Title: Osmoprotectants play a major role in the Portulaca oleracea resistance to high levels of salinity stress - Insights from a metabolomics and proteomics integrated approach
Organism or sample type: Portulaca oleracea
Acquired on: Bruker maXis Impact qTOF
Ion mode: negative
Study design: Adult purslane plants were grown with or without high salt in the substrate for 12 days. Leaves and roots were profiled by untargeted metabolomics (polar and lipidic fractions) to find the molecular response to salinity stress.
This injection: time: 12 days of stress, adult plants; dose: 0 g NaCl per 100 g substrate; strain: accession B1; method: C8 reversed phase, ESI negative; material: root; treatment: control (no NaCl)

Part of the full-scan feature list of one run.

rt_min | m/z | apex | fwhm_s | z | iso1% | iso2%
4.21 | 488.4 | 2.6e3 | 10 | - | - | -
5.03 | 806.6 | 1.5e3 | 11 | - | - | -
5.08 | 888.7 | 1.0e3 | 8 | - | - | -
5.21 | 472.4 | 1.6e3 | 10 | - | - | -
5.27 | 471.4 | 4.2e3 | 11 | - | - | -
5.29 | 515.4 | 6.7e3 | 12 | - | - | -
5.30 | 629.4 | 1.4e3 | 10 | - | - | -
5.31 | 516.4 | 2.4e3 | 12 | - | - | -
6.64 | 544.4 | 3.2e3 | 13 | - | - | -
6.66 | 543.4 | 1.1e4 | 12 | - | - | -
6.69 | 657.4 | 2.9e3 | 13 | 1 | 38 | -
6.69 | 499.4 | 1.8e3 | 12 | - | - | -
8.23 | 686.5 | 1.2e3 | 13 | - | - | -
8.24 | 571.5 | 1.3e4 | 14 | 1 | 35 | 7
8.26 | 685.5 | 3.3e3 | 14 | - | - | -
8.33 | 527.4 | 1.0e3 | 10 | - | - | -
10.05 | 713.5 | 2.8e3 | 15 | 1 | 54 | -
10.07 | 600.5 | 3.0e3 | 17 | - | - | -
10.09 | 599.5 | 7.7e3 | 16 | - | - | -
16.88 | 384.9 | 7.7e2 | 5 | - | - | -
17.76 | 384.9 | 8.2e2 | 4 | - | - | -
